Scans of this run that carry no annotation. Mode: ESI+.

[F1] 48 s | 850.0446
Peak m/z     Int.
=========================
229.927      3.5
230.923      3.5
236.954      3.4
249.908      2.6
280.926      3.8
299.920      4.9
319.940      4.3
320.920      4.4
328.962      2.8
334.995      3.3
366.123      3.7
374.989      2.6
389.001      2.9
411.939      4.6
431.953      4.9
447.999      2.9
471.959      8.0
559.094      3.1
563.973      5.9
564.927      2.7
583.986      2.9
595.345      3.6
655.986      6.6
656.975      3.4
664.147      4.0
675.983      9.8
676.050      3.7
676.978      6.2
678.983      4.0
697.031      3.5
765.974      2.9
807.480      2.6
808.008      100.0
809.012      13.9
809.993      5.0
850.053      46.9

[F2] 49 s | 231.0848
Peak m/z     Int.
=========================
132.032      11.2
183.105      12.4
186.046      10.4
202.098      6.8
229.222      10.4
231.083      100.0

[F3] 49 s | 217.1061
Peak m/z     Int.
=========================
183.097      28.5
217.103      100.0

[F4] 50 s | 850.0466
Peak m/z     Int.
=========================
175.986      3.7
211.095      2.8
227.931      4.8
230.929      2.4
244.926      2.5
245.938      13.1
247.930      2.9
248.918      3.1
250.919      3.2
280.968      2.5
319.929      5.5
328.956      3.2
346.991      2.5
359.942      2.8
368.983      3.2
411.933      5.5
431.947      6.6
439.993      2.5
441.989      3.2
442.994      2.6
471.960      4.1
495.952      2.5
521.939      3.0
543.965      5.8
563.963      10.0
635.990      3.8
655.963      7.5
675.973      12.5
677.984      3.6
693.956      5.7
695.992      4.3
807.998      100.0
808.190      2.7
809.008      15.0
810.024      3.5
850.044      35.3

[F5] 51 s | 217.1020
Peak m/z     Int.
=========================
99.043       19.9
125.091      13.8
170.187      6.6
183.101      20.2
200.957      6.4
217.098      100.0

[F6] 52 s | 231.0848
Peak m/z     Int.
=========================
116.963      59.5
200.070      100.0

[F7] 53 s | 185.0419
Peak m/z     Int.
=========================
85.065       18.2
139.032      19.0
149.091      19.5
185.041      100.0

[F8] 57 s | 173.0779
Peak m/z     Int.
=========================
97.988       4.9
109.099      13.2
133.002      19.3
167.954      14.4
173.079      100.0

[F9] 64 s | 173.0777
Peak m/z     Int.
=========================
132.003      6.8
143.996      17.7
150.010      8.0
170.966      11.3
173.077      100.0

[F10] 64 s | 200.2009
Peak m/z     Int.
=========================
176.005      14.6
176.969      14.6
177.952      15.1
178.035      4.0
181.081      10.9
190.954      11.1
200.202      100.0

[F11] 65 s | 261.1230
Peak m/z     Int.
=========================
132.100      74.0
169.082      63.0
199.026      72.6
199.060      24.7
212.979      53.4
225.133      100.0
227.161      69.8
234.130      45.2
237.949      46.6
243.131      47.9
243.220      57.6
245.174      87.7
259.244      75.3

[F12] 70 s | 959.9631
Peak m/z     Int.
=========================
309.206      8.5
309.227      8.1
309.288      7.0
321.933      22.8
326.929      15.1
327.918      7.4
345.178      12.5
345.998      14.7
347.886      7.0
467.940      10.3
484.730      15.1
507.339      5.9
599.963      21.3
655.956      17.7
657.987      18.8
671.185      4.8
673.975      12.5
713.947      18.0
825.974      12.5
957.997      100.0

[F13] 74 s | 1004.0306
Peak m/z     Int.
=========================
80.950       7.7
96.923       11.0
249.064      5.3
276.857      3.5
280.070      5.7
299.141      9.8
319.938      7.4
353.105      9.8
355.167      5.7
365.200      6.5
432.097      9.2
444.849      5.7
529.040      9.3
577.435      8.0
611.113      2.4
691.149      6.9
738.233      4.4
750.327      3.8
789.945      7.8
789.984      6.6
922.016      3.2
943.983      100.0
944.273      6.8
944.995      23.7
958.052      2.4

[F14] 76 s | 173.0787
Peak m/z     Int.
=========================
132.001      19.4
144.998      9.8
155.108      17.2
173.076      100.0

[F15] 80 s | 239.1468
Peak m/z     Int.
=========================
97.100       100.0
163.075      27.7
205.200      48.2
235.020      61.4

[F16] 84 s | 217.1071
Peak m/z     Int.
=========================
101.057      15.8
173.079      21.4
181.080      4.5
217.105      100.0

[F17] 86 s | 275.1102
Peak m/z     Int.
=========================
89.064       21.1
157.096      11.5
203.168      11.8
217.072      17.0
217.104      12.4
257.242      15.8
259.118      12.7
273.169      4.3
275.111      100.0

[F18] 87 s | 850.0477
Peak m/z     Int.
=========================
175.990      2.6
230.918      3.4
233.981      3.0
236.955      2.4
237.963      2.7
244.930      4.8
249.893      3.0
268.933      2.6
297.915      2.8
300.946      3.9
319.933      4.5
329.970      2.8
350.976      3.8
358.936      3.0
363.214      2.7
391.922      2.7
409.977      2.6
430.924      3.2
452.931      3.1
461.000      3.4
461.026      2.7
482.012      3.7
495.951      2.6
543.959      6.2
563.965      8.7
601.043      2.6
621.109      3.7
635.964      4.2
655.964      4.4
675.975      11.2
689.234      3.0
693.960      4.2
787.989      2.6
807.995      100.0
808.994      8.9
850.040      29.0

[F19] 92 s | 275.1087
Peak m/z     Int.
=========================
113.964      9.7
165.134      14.6
198.198      19.7
208.977      11.8
217.097      12.8
235.054      3.4
236.046      10.7
257.254      8.3
259.217      10.1
273.056      17.0
275.110      100.0

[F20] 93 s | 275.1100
Peak m/z     Int.
=========================
257.128      7.5
257.240      6.8
275.110      100.0

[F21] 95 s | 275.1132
Peak m/z     Int.
=========================
107.046      14.6
203.090      8.0
252.931      8.0
258.169      13.0
259.113      8.9
275.113      100.0

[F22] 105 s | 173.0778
Peak m/z     Int.
=========================
90.974       5.1
155.106      15.9
173.080      100.0

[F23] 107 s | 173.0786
Peak m/z     Int.
=========================
155.047      12.2
162.010      8.1
173.076      100.0

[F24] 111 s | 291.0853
Peak m/z     Int.
=========================
115.955      26.7
119.055      16.3
132.057      17.1
139.036      59.8
140.045      23.3
141.088      6.7
151.040      17.7
157.014      23.0
165.046      20.8
165.980      6.2
169.050      13.5
169.126      18.8
207.068      18.0
208.070      11.2
229.220      20.2
249.064      18.0
272.119      16.3
289.085      57.3
291.081      100.0

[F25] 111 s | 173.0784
Peak m/z     Int.
=========================
131.925      10.4
132.006      11.7
173.077      100.0

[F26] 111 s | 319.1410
Peak m/z     Int.
=========================
94.101       16.3
153.169      46.1
183.978      13.5
209.076      47.1
211.088      61.5
227.091      46.1
247.239      47.1
261.137      63.5
263.099      49.0
273.142      100.0
303.141      58.7
303.300      57.7
317.132      42.3

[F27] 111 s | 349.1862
Peak m/z     Int.
=========================
140.066      15.1
185.074      15.2
240.063      10.8
247.218      10.0
253.079      8.8
267.140      9.7
291.084      8.8
308.049      2.9
315.216      6.3
327.149      9.1
332.167      11.8
347.117      6.8
347.159      11.1
349.187      100.0

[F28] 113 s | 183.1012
Peak m/z     Int.
=========================
97.971       14.0
109.104      13.1
123.075      16.1
141.959      20.3
143.935      10.2
158.967      6.6
159.967      40.3
183.099      100.0

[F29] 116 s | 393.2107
Peak m/z     Int.
=========================
148.096      100.0
225.101      98.4
234.162      62.9
280.155      59.7
325.211      93.5
329.182      61.3
344.199      87.1
389.899      24.2
391.353      88.7

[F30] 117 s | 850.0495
Peak m/z     Int.
=========================
175.999      2.9
228.934      3.1
232.937      2.7
234.963      3.8
236.961      2.5
236.988      4.2
245.928      5.0
259.981      4.2
297.934      4.3
299.933      6.1
310.980      5.2
313.069      2.8
319.942      7.1
343.055      3.6
391.938      2.7
393.987      2.5
401.106      3.4
431.956      3.8
436.951      2.8
451.963      2.5
469.956      4.3
471.940      6.9
487.094      2.3
501.984      2.7
541.976      5.0
563.978      6.2
584.948      2.4
675.981      16.9
676.997      3.5
694.006      3.2
695.990      5.6
765.965      2.5
807.997      100.0
809.002      25.7
810.021      5.1
850.046      33.9

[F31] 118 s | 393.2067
Peak m/z     Int.
=========================
160.076      5.3
167.037      5.7
183.062      6.0
188.996      4.1
211.163      7.0
275.164      9.3
303.086      28.7
319.192      6.2
325.149      5.8
347.205      6.9
378.331      11.2
393.208      100.0

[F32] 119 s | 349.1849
Peak m/z     Int.
=========================
103.077      41.7
133.083      39.0
185.081      100.0
186.081      54.0
195.100      15.0
287.198      21.4
303.207      24.6
308.987      13.4
317.188      20.9
326.340      7.0
342.226      19.3

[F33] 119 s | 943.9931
Peak m/z     Int.
=========================
233.067      8.6
241.102      5.5
247.047      3.2
254.000      7.1
284.061      8.3
307.071      2.6
368.039      8.4
396.998      7.9
491.020      5.3
532.053      5.5
565.066      9.9
565.962      6.5
622.813      7.4
675.211      10.7
845.090      2.9
851.015      6.1
902.011      4.5
904.033      4.9
943.997      100.0

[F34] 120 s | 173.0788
Peak m/z     Int.
=========================
113.029      17.8
115.073      5.5
126.017      16.2
131.926      18.1
149.951      26.3
167.948      11.5
173.076      100.0

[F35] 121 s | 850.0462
Peak m/z     Int.
=========================
183.950      3.1
215.967      3.8
225.934      3.5
228.913      4.4
245.932      5.6
299.920      4.7
320.912      2.9
322.922      3.0
328.975      3.3
329.932      3.7
329.987      5.6
349.001      3.1
370.981      3.1
391.922      2.9
401.960      3.1
411.946      4.3
433.779      2.9
436.943      3.9
442.028      5.2
451.958      6.0
471.954      4.6
543.969      3.9
563.963      4.5
583.976      6.4
584.025      6.4
635.944      3.8
635.981      4.1
655.970      4.7
675.993      11.6
676.962      4.8
678.018      5.9
687.189      3.3
808.004      100.0
809.017      13.1
810.002      4.9
850.059      35.3

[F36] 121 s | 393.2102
Peak m/z     Int.
=========================
97.106       10.0
113.133      6.8
149.015      7.0
181.125      10.1
213.115      7.6
234.091      5.6
240.030      4.5
272.057      4.6
275.080      6.0
279.158      4.9
282.073      6.7
326.189      2.6
333.085      4.5
361.020      6.8
369.208      3.7
371.046      6.2
376.196      5.0
393.206      100.0

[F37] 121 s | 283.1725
Peak m/z     Int.
=========================
89.058       18.4
97.061       19.9
107.086      22.8
109.100      22.8
115.075      38.3
119.083      21.5
133.093      19.6
135.049      26.0
165.090      5.4
177.114      18.7
187.114      13.6
239.147      11.1
243.229      72.5
265.250      19.0
283.170      100.0

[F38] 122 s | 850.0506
Peak m/z     Int.
=========================
227.931      3.5
229.918      3.5
238.123      3.0
245.939      3.0
247.005      4.2
263.011      4.9
270.106      4.0
291.090      4.6
317.945      4.0
319.934      4.1
328.972      3.5
341.925      5.8
359.945      4.3
366.999      3.5
388.962      3.2
431.958      3.0
449.026      3.1
461.025      3.6
473.969      3.6
496.076      3.8
523.969      3.5
563.970      5.9
566.927      3.5
583.975      3.7
596.025      3.4
655.973      4.1
674.792      5.6
676.005      22.9
696.014      3.9
696.822      4.0
696.991      3.2
792.850      3.8
808.006      100.0
808.935      3.0
809.001      18.4
850.051      37.6

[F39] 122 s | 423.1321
Peak m/z     Int.
=========================
123.047      16.5
124.046      11.4
139.037      28.7
147.047      8.1
148.046      14.5
151.102      8.6
165.056      15.8
179.079      11.0
181.050      9.8
223.087      9.3
227.081      10.5
249.122      6.5
253.171      6.0
255.011      6.0
273.088      4.2
291.086      100.0
291.137      3.2
292.091      10.2
303.070      11.6
311.193      12.4
313.206      7.5
331.219      11.4
354.170      5.8
354.239      15.9
363.160      7.2
365.141      6.7
387.988      9.1
388.841      4.2
393.003      7.5
405.081      6.7
405.318      9.1
421.197      5.6
421.255      6.1

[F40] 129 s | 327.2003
Peak m/z     Int.
=========================
89.058       11.4
121.045      15.2
153.068      10.3
175.094      16.4
177.094      14.4
177.113      11.9
185.078      12.8
207.148      9.0
209.116      20.0
218.985      7.8
221.139      11.9
229.066      11.0
247.148      9.0
249.112      15.2
262.151      14.1
265.127      30.1
267.194      9.2
267.265      16.4
270.982      4.7
280.104      9.2
280.165      59.2
282.096      4.3
284.338      4.3
306.054      9.9
308.256      12.8
311.134      21.1
311.221      11.4
327.205      100.0

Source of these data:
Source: Homo sapiens
MS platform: maXis
Preparation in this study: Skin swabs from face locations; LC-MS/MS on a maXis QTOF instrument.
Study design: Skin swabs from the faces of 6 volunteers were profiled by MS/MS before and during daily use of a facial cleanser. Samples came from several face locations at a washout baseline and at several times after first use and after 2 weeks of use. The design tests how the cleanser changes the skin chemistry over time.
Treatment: Colgate facial cleanser
Time: day 1, 24 hours after first use
Material: facial skin swab
Project: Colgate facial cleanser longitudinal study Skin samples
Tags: Facial cleanser, skin, temporal
Repository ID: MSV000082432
